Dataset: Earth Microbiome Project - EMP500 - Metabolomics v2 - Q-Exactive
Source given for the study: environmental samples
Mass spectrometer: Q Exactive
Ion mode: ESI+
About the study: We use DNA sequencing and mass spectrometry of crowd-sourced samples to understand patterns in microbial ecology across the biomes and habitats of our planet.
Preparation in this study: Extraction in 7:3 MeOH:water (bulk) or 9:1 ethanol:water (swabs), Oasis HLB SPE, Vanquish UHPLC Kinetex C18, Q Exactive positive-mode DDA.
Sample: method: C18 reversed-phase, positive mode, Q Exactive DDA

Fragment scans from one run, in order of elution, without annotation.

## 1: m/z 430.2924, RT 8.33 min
430.292 = 1000
318.168 = 96
229.016 = 42
226.952 = 262
158.964 = 263
107.119 = 37
96.958 = 36
90.977 = 313
83.938 = 37
75.940 = 32

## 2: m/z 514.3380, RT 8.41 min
454.332 = 62
436.322 = 122
246.098 = 1000
229.071 = 90
218.117 = 151
217.072 = 304
216.102 = 59
203.093 = 76
193.061 = 99
187.050 = 95

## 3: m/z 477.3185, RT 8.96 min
477.318 = 1000
405.392 = 43
367.062 = 42
365.193 = 145
351.957 = 51
328.725 = 38
153.055 = 173
102.980 = 35

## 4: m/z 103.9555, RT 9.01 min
98.950 = 18
62.929 = 1000
60.081 = 319
58.065 = 77

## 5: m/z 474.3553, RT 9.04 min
474.356 = 1000
362.232 = 118
362.194 = 98
361.193 = 78
314.308 = 54
306.131 = 53
64.978 = 132

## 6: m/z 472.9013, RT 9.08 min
417.255 = 333
361.192 = 1000
305.130 = 416
249.067 = 214
200.952 = 60
64.978 = 76
57.070 = 64

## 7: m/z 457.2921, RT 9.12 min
457.292 = 1000
252.876 = 134
184.889 = 220
149.133 = 69
116.013 = 67
98.071 = 58
80.930 = 65

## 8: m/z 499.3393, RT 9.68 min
499.339 = 1000
338.006 = 26
226.952 = 114
158.964 = 110
110.871 = 20
100.102 = 22
90.977 = 141

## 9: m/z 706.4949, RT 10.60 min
663.456 = 118
607.390 = 252
551.327 = 377
495.266 = 1000
439.203 = 670
383.141 = 349
352.213 = 28
327.077 = 175
306.798 = 27
57.070 = 195

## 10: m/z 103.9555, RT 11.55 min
103.955 = 21
62.929 = 1000
60.081 = 24

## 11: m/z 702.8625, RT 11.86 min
692.583 = 13
430.913 = 17
430.788 = 14
362.926 = 137
294.938 = 42
226.951 = 1000
158.964 = 590
90.977 = 487
79.035 = 10

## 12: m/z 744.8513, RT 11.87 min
472.902 = 25
404.908 = 23
336.927 = 289
325.004 = 21
243.097 = 23
226.951 = 27
200.952 = 1000
158.964 = 49
90.977 = 49
64.978 = 529

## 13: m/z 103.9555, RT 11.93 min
103.956 = 12
99.003 = 37
97.008 = 496
78.997 = 72
62.929 = 1000
61.928 = 22
60.987 = 24
60.081 = 62
58.066 = 32

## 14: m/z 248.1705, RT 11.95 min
237.879 = 31
227.894 = 107
226.895 = 34
209.884 = 74
208.883 = 37
149.090 = 46
148.087 = 31
127.061 = 75
125.091 = 837
124.087 = 1000

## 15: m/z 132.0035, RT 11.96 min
122.019 = 320
113.964 = 271
98.007 = 205
97.009 = 490
90.948 = 317
90.903 = 267
89.002 = 438
88.004 = 1000
72.937 = 374
62.929 = 222

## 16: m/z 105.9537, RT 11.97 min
100.999 = 17
99.003 = 121
97.008 = 1000
78.997 = 140
64.928 = 595
63.928 = 14
60.987 = 53

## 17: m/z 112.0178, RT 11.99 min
107.012 = 12
106.963 = 226
98.007 = 271
97.009 = 16
89.002 = 628
88.952 = 771
88.004 = 33
79.997 = 16
70.942 = 1000
59.931 = 11

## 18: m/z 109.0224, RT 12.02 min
103.956 = 25
95.012 = 97
90.948 = 23
88.952 = 34
86.006 = 1000
85.945 = 36
77.001 = 130
72.937 = 21
68.943 = 28
67.935 = 718

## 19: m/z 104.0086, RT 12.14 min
99.003 = 87
97.008 = 1000
78.997 = 146
62.929 = 287
60.987 = 55
58.066 = 25
